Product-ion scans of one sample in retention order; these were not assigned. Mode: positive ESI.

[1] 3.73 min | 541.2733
116.075:14
120.083:23
136.080:23
157.139:25
163.044:16
187.112:29
215.145:16
229.161:36
332.233:15
397.297:14
415.308:23
416.313:15
461.315:100
462.318:21
524.251:14
538.226:18
539.237:16
541.266:31

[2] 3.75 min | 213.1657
93.074:4
95.052:6
103.058:6
107.052:5
121.069:13
123.047:100
124.050:12
129.074:4
137.065:6
147.045:6
149.063:82
150.068:15
151.080:5
151.118:4
165.096:15
175.080:4
192.042:4
193.091:10

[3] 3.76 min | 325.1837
122.063:4
124.079:14
136.079:52
137.028:3
137.083:8
164.075:100
165.079:12
182.085:19
267.071:6

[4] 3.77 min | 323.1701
96.084:4
120.087:4
124.080:14
136.079:50
137.082:4
164.076:100
165.078:11
182.086:17

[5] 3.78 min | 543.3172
120.049:37
120.084:34
155.077:62
157.136:55
180.107:33
182.086:51
187.112:51
199.187:69
215.144:47
217.124:65
229.117:32
229.160:100
245.118:80
257.098:58
523.221:33
541.262:55
541.308:37
541.325:40

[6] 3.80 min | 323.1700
122.063:4
124.079:15
126.095:10
136.080:62
137.063:5
137.083:7
164.076:100
165.078:11
182.087:23

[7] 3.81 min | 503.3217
120.086:20
129.109:20
133.091:54
136.080:100
146.099:21
158.099:20
159.097:31
164.075:22
177.117:21
187.097:29
197.136:29
235.111:25
243.135:27
257.097:25
263.142:23
302.154:20
500.201:22
501.246:28

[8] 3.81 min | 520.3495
129.108:37
133.090:100
134.094:27
136.080:74
156.015:36
156.080:30
159.098:27
163.040:41
177.116:55
189.062:29
201.131:25
215.146:35
257.095:28
267.137:25
285.129:26
287.126:28
440.241:26
518.224:25

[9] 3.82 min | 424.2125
130.069:25
158.064:7
175.091:9
204.120:20
214.104:8
221.147:12
232.114:12
236.147:10
242.099:11
251.157:7
260.111:17
277.137:19
279.152:14
307.149:10
376.189:10
389.172:12
406.200:11
424.212:100

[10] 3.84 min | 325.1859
96.085:7
122.064:7
124.079:13
126.095:26
130.067:6
136.079:100
137.063:16
137.083:17
152.075:6
164.075:72
165.057:11
165.080:8
182.087:30
263.136:6
267.070:7
281.171:7
323.205:8
325.185:8

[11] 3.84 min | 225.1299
97.081:10
123.097:14
124.101:8
124.107:8
137.074:100
137.102:8
138.079:20
139.089:7
151.092:31
151.125:9
152.099:55
153.106:25
166.114:22
179.126:8
180.124:9
181.079:16
181.139:29
207.121:20

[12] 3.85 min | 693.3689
120.083:6
173.136:6
187.113:43
201.128:8
215.109:27
216.112:8
272.134:8
279.143:100
280.145:25
288.165:6
298.150:93
299.154:21
316.160:39
317.159:7
343.214:5
369.226:7
397.221:27
398.224:10

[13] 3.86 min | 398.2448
96.048:38
107.087:27
133.106:36
136.079:28
143.123:36
145.107:45
147.122:51
169.106:34
183.121:38
189.095:30
197.138:46
211.152:47
229.132:28
229.161:90
230.168:33
239.187:100
285.193:53
398.244:38

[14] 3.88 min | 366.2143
103.057:7
120.085:100
121.089:13
134.099:6
144.086:33
145.088:6
160.090:4
162.096:44
173.134:7
176.073:5
180.107:5
187.098:6
188.077:5
207.120:94
208.121:10
227.103:7
235.116:5
305.111:5

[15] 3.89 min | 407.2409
120.084:100
121.088:12
129.107:26
132.105:17
141.070:12
152.111:11
166.094:22
180.107:17
186.096:15
196.148:25
197.135:17
205.113:11
214.159:16
231.119:26
249.130:35
263.180:11
329.223:15
347.228:15

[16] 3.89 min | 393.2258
98.026:20
107.052:19
120.085:100
130.071:26
136.080:33
164.078:23
172.081:35
175.091:38
180.106:20
193.109:23
200.077:30
212.101:23
217.104:57
234.131:34
258.159:22
271.155:30
322.145:20
376.140:26

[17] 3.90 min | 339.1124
100.043:9
113.034:4
121.033:100
122.036:7
124.080:4
128.057:42
129.061:4
136.079:5
146.069:4
164.076:7
174.063:31
175.068:4
178.055:16
189.071:4
196.103:4
214.111:4
293.103:8
339.111:4

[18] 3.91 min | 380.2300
101.075:13
114.041:10
120.085:44
121.033:17
142.126:13
143.123:10
149.063:8
160.048:14
160.083:8
166.090:8
176.114:9
187.150:100
188.153:9
221.136:20
271.106:9
279.174:9
378.143:7
378.196:8

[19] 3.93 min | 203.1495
91.057:7
103.058:7
105.074:11
115.058:8
117.074:11
119.090:100
120.092:7
129.074:35
130.081:6
131.091:13
133.106:5
142.082:5
143.090:6
144.098:37
145.102:8
157.105:9
159.122:58
160.125:9

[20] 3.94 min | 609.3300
115.080:3
120.086:2
159.120:3
160.126:2
203.148:11
204.153:5
205.156:1
221.160:5
222.163:4
249.157:2
267.170:2
268.173:2
279.142:2
292.105:2
305.114:2
307.158:2
607.248:2
609.330:100

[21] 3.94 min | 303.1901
105.073:5
107.089:5
115.079:9
119.090:38
120.093:5
121.105:11
133.106:6
144.097:6
145.105:4
159.122:100
160.125:13
161.137:22
163.117:10
175.153:8
185.138:6
203.150:37
204.152:6
221.160:7

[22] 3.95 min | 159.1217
98.098:8
105.070:11
115.058:30
116.075:9
119.090:15
127.060:12
128.067:42
129.074:100
129.109:7
130.074:16
131.089:10
142.078:14
143.090:18
144.097:37
145.069:8
145.102:9
155.065:11
159.119:13

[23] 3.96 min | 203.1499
91.058:9
103.059:9
104.064:7
105.074:15
115.058:6
117.074:9
119.090:100
120.093:13
128.067:11
129.074:29
130.085:7
131.088:8
142.083:10
144.099:42
145.102:14
157.106:7
159.121:61
160.127:15

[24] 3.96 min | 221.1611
103.063:11
105.074:22
117.075:10
119.089:89
121.103:11
125.064:11
128.067:18
129.072:44
130.082:10
133.109:17
144.098:36
146.099:11
159.122:100
161.136:15
162.098:12
176.150:24
179.112:15
190.130:18

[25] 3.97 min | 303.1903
105.074:5
107.089:5
115.080:9
119.090:38
121.105:11
133.105:9
144.099:5
159.122:100
160.125:13
161.137:19
163.117:15
164.076:6
175.154:9
180.107:5
189.133:6
203.150:33
204.153:8
221.162:10

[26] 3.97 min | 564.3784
120.085:48
129.108:37
130.088:22
132.105:23
133.089:100
166.090:23
175.099:33
177.116:47
180.108:50
182.084:23
203.147:31
215.142:48
217.124:32
247.149:41
261.166:22
263.169:26
547.350:33
561.266:26

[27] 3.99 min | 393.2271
120.085:88
130.070:36
138.096:26
141.109:39
149.065:23
155.124:59
166.091:56
180.071:32
180.108:26
183.119:46
194.101:23
200.146:100
208.104:43
238.117:42
239.120:24
262.152:26
267.142:26
393.223:26

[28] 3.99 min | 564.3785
110.072:27
120.084:53
166.091:36
177.115:29
187.117:29
217.124:100
219.155:29
221.140:26
247.150:31
272.170:26
277.124:31
279.141:49
288.117:32
288.143:31
546.226:28
547.197:27
548.164:29
562.235:29

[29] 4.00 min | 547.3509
132.107:31
133.090:24
136.081:57
164.076:27
166.101:27
173.131:24
175.077:26
180.108:24
201.129:32
207.083:27
215.145:100
216.115:25
258.101:24
270.160:25
290.107:24
401.192:26
404.161:30
544.185:27

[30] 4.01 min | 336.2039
103.058:8
120.085:100
121.033:5
121.088:4
124.080:4
130.090:4
133.068:4
143.123:73
144.127:6
149.065:6
154.090:4
166.091:21
167.094:4
186.088:4
196.101:5
202.091:5
215.078:4
244.102:4

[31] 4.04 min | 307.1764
123.073:9
124.080:9
126.099:5
136.080:99
137.085:10
138.096:56
139.100:8
148.082:6
152.077:12
164.076:100
165.079:10
174.073:5
176.077:6
180.107:10
182.085:10
189.091:4
191.078:7
194.088:5

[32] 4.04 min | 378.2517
120.086:100
121.087:9
137.064:8
163.047:8
166.092:39
176.115:16
180.107:15
181.054:12
185.171:98
186.089:8
187.150:12
213.166:12
219.156:21
221.139:8
229.161:10
233.173:9
265.162:25
358.157:8

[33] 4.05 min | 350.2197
103.059:19
120.085:100
129.109:16
134.105:15
144.086:22
146.066:22
149.065:14
157.137:34
159.096:28
160.088:17
166.091:20
180.107:29
188.077:66
205.102:22
226.095:14
285.136:14
306.124:14
321.157:20

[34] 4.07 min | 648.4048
99.048:30
111.048:27
125.066:21
129.057:17
133.091:100
137.063:13
155.076:73
173.087:40
175.104:15
177.120:40
199.103:37
261.144:13
305.171:16
628.277:14
631.380:48
632.386:18
646.291:14
648.403:14

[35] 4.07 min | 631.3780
111.047:44
129.107:25
133.091:81
155.076:87
156.079:26
159.097:32
173.090:29
177.115:38
180.107:50
199.106:31
201.133:28
215.147:34
219.065:25
245.125:41
330.119:30
378.153:31
392.202:25
629.332:100

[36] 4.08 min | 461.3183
120.085:49
139.041:25
159.099:24
173.132:25
180.108:32
187.080:25
187.114:47
201.130:32
202.089:23
279.181:26
332.234:34
333.234:30
415.309:52
445.201:22
446.345:59
459.178:32
459.184:23
461.317:100

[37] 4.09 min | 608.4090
117.096:9
120.084:10
128.075:7
133.091:100
134.093:17
136.081:10
175.104:13
177.118:64
178.122:14
197.129:7
221.145:17
245.121:12
265.173:12
441.183:7
591.380:33
592.385:11
606.268:7
608.404:17

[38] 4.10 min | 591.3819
116.076:11
133.091:100
136.080:12
159.097:13
169.101:12
175.122:16
177.117:55
178.123:11
180.109:13
185.170:25
187.116:11
213.165:11
215.146:30
221.146:11
229.161:11
303.182:11
588.295:10
589.287:13

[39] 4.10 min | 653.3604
120.084:3
130.093:4
177.106:4
180.108:5
183.088:3
189.096:3
197.138:4
207.119:3
227.076:4
229.112:3
229.164:3
286.171:3
335.157:3
357.180:3
634.318:3
651.261:4
651.309:6
653.361:100

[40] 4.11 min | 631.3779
128.082:18
155.076:30
159.096:49
173.082:30
180.110:20
200.145:22
201.132:38
213.165:24
229.161:25
282.160:20
285.160:21
301.164:21
319.115:20
319.179:24
340.167:27
611.265:20
628.292:20
629.339:100

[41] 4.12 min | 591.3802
120.085:31
133.089:43
136.082:22
156.085:29
177.119:33
180.109:26
229.128:26
235.119:27
245.115:23
252.129:26
285.193:29
298.171:24
301.165:32
319.178:100
320.176:32
571.267:28
589.224:28
589.292:43

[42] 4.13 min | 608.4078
120.086:24
133.089:36
136.081:20
160.047:17
173.135:19
177.117:28
180.111:23
201.126:17
217.135:14
226.120:19
245.124:27
257.173:17
279.141:33
280.147:16
301.161:27
319.177:100
320.182:21
380.225:15

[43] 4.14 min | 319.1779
136.081:12
164.077:13
202.129:16
213.110:15
227.127:20
228.136:17
231.122:42
241.142:17
242.149:13
246.146:100
247.152:38
256.143:15
257.174:69
258.177:15
273.170:10
283.154:22
301.166:40
319.177:12

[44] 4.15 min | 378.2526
103.058:5
120.085:100
121.088:10
132.105:3
137.064:4
139.043:3
165.058:4
172.121:8
187.152:3
188.080:3
200.135:3
201.066:3
217.143:6
219.158:12
220.155:4
263.149:4
279.180:17
376.137:3

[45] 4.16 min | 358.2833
110.064:39
129.106:41
137.064:34
149.068:53
175.125:32
180.109:41
188.080:47
196.103:58
199.187:100
200.188:32
205.140:32
211.127:33
227.179:32
228.074:34
245.190:62
282.122:38
341.161:57
356.174:33

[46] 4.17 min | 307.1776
96.048:12
126.097:11
136.081:88
137.085:14
138.097:76
139.100:8
146.068:8
152.076:16
162.061:8
164.077:100
165.079:13
180.110:7
182.087:9
188.076:15
233.077:50
234.083:17
261.112:60
262.116:12

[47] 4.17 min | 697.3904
120.082:1
121.087:1
133.093:1
147.084:1
159.078:1
177.118:1
180.108:1
201.134:1
205.108:1
227.108:1
243.143:1
288.139:1
319.188:1
329.162:1
465.213:1
695.246:1
695.312:1
697.391:100

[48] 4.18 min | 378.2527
120.086:100
121.091:10
138.096:9
139.044:10
155.074:9
166.091:16
172.115:14
176.116:10
180.110:18
185.171:37
186.175:10
202.098:10
203.086:9
219.158:11
279.181:20
289.193:10
376.175:11
376.227:14

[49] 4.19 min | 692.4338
99.048:22
111.049:15
125.066:14
131.076:19
133.091:100
155.077:39
164.077:22
173.088:28
175.105:15
177.119:76
195.132:19
221.147:16
239.155:15
243.130:15
261.144:15
675.407:57
676.413:22
692.435:17

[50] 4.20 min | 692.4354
99.049:15
111.049:17
125.063:15
133.091:100
137.065:13
155.076:39
164.076:21
173.085:13
175.101:18
177.120:47
199.106:23
261.142:14
287.159:19
331.188:15
675.406:45
676.410:14
690.310:14
692.431:16

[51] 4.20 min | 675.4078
133.091:74
143.078:33
152.073:28
155.076:41
173.089:22
177.119:42
180.110:40
182.088:25
201.131:34
203.073:24
215.147:36
217.115:23
235.117:23
244.138:24
253.137:28
287.166:29
365.114:27
673.371:100

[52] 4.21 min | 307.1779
96.049:15
120.086:15
124.080:14
126.097:15
134.065:10
136.081:100
138.096:62
164.076:96
165.080:15
174.074:19
180.109:20
228.116:11
233.077:30
260.139:11
261.112:40
262.118:12
263.180:10
288.137:10

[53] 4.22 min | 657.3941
164.076:1
180.112:1
182.089:1
215.147:1
654.366:1
655.366:1
657.395:100

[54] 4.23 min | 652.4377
131.077:8
133.091:100
136.081:7
159.096:10
175.104:8
177.119:44
180.110:11
182.088:17
221.146:15
265.174:8
309.208:6
337.185:7
343.183:8
347.175:6
635.408:21
650.270:12
650.307:8
652.437:11

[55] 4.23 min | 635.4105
120.086:18
133.092:100
137.066:17
155.074:21
164.076:25
177.117:49
180.109:24
182.088:27
233.176:18
287.151:18
309.193:37
310.200:17
311.150:19
312.158:17
315.142:56
316.149:24
452.239:25
633.279:21

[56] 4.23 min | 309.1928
96.048:100
114.061:16
123.049:14
124.079:44
130.091:22
136.081:41
138.096:33
152.108:16
164.078:49
168.108:22
175.079:16
180.110:24
181.105:16
234.122:18
261.112:19
263.184:41
264.132:16
309.191:92

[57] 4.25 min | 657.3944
111.050:3
159.099:3
164.077:8
166.091:3
180.108:6
182.087:17
183.090:5
188.075:3
229.161:3
244.101:3
275.098:3
303.186:4
319.178:4
343.263:3
353.164:3
654.362:4
655.341:4
657.394:100

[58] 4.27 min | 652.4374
120.086:14
133.090:35
164.078:33
165.078:17
177.118:28
182.087:100
183.090:14
305.157:15
307.174:14
318.196:20
319.177:29
343.179:44
344.186:24
345.187:16
349.127:14
359.174:15
476.241:16
650.260:15

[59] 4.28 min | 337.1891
120.088:3
124.080:9
136.082:44
137.084:4
164.077:100
165.079:9
182.088:21

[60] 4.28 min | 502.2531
120.086:18
155.088:20
159.101:19
168.108:17
180.109:28
195.122:17
215.148:18
229.163:100
230.166:18
256.084:17
279.180:26
309.157:47
310.162:20
321.106:18
326.130:18
375.167:26
376.178:33
500.260:17

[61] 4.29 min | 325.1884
110.066:18
120.085:12
124.078:17
126.096:11
131.077:9
136.081:86
164.077:100
165.076:9
173.071:10
182.086:30
183.119:10
190.088:10
212.080:17
213.084:11
234.102:11
248.142:10
254.166:10
267.127:12

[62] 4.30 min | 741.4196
133.091:1
155.077:1
741.420:100

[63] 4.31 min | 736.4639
111.049:15
131.077:14
133.091:100
155.076:43
175.102:16
177.118:40
199.103:18
201.131:18
215.150:16
217.116:14
221.147:15
229.128:13
254.161:12
261.143:11
286.152:36
287.155:13
719.434:39
736.469:15

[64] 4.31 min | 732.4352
133.092:29
171.118:16
173.136:29
187.152:37
201.131:62
215.147:28
229.128:55
247.139:13
254.160:25
272.170:38
286.151:100
287.155:23
314.222:15
371.242:29
399.237:28
482.278:39
500.293:30
719.434:15

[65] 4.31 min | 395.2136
120.085:6
124.080:5
180.110:3
212.115:15
213.119:4
226.132:16
271.131:100
272.137:42
273.139:4
395.209:6

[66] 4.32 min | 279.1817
98.064:17
109.069:25
120.086:100
124.078:21
130.071:17
135.045:24
150.100:18
153.085:18
165.061:18
166.093:31
170.067:19
171.093:18
180.109:20
190.131:18
192.111:18
215.077:21
215.115:18
261.082:22

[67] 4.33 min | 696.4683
133.092:100
134.096:12
175.107:12
177.119:60
178.123:6
199.189:5
221.146:14
222.148:5
229.163:9
265.174:9
309.204:7
313.125:5
347.199:6
373.155:6
679.441:16
680.443:5
694.279:6
696.463:13

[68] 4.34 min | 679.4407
133.092:50
136.081:9
156.082:6
175.105:6
177.119:15
180.108:10
237.135:9
249.128:10
307.198:6
343.179:100
344.179:27
347.200:28
348.206:8
353.121:10
360.174:8
370.141:7
510.246:8
511.252:11

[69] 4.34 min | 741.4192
107.056:3
122.065:3
136.081:3
180.109:6
187.117:4
198.095:3
201.129:4
205.105:4
211.153:4
229.166:8
257.102:3
303.180:4
329.160:3
404.191:3
693.366:3
739.290:4
739.325:5
741.420:100

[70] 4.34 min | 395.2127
120.086:10
129.106:4
130.072:4
144.088:5
150.099:4
180.108:6
188.079:7
195.123:4
200.191:4
212.114:7
213.115:4
226.132:15
227.134:4
271.131:100
272.137:29
273.138:11
349.210:4
395.212:5

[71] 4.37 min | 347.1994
105.073:31
120.085:30
123.051:75
133.071:31
147.050:100
149.067:35
161.067:31
180.108:47
185.102:32
225.106:38
237.138:39
249.103:27
251.117:27
253.097:48
267.112:29
295.106:28
299.113:32
347.201:55

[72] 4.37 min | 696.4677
110.077:21
129.108:25
133.091:100
137.064:24
166.091:28
177.124:22
180.109:43
182.086:26
212.114:24
215.149:29
269.095:22
274.126:22
293.195:21
373.152:22
405.198:26
693.272:28
694.298:36
694.310:31

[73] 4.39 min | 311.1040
107.054:13
121.035:8
145.070:7
173.066:9
191.091:6
211.084:20
219.089:18
221.103:11
237.100:14
247.085:100
248.088:13
249.097:7
253.095:23
265.096:13
275.077:6
277.097:17
295.111:7
311.106:7

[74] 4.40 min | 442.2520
136.080:3
138.061:7
150.061:4
166.093:5
180.110:6
185.172:4
227.127:4
239.128:4
240.135:6
253.142:6
281.139:10
299.151:100
300.155:22
301.161:6
315.149:3
317.162:60
318.166:16
319.165:4

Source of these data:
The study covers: Homo sapiens, Rattus norvegicus
MS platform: maXis
Preparation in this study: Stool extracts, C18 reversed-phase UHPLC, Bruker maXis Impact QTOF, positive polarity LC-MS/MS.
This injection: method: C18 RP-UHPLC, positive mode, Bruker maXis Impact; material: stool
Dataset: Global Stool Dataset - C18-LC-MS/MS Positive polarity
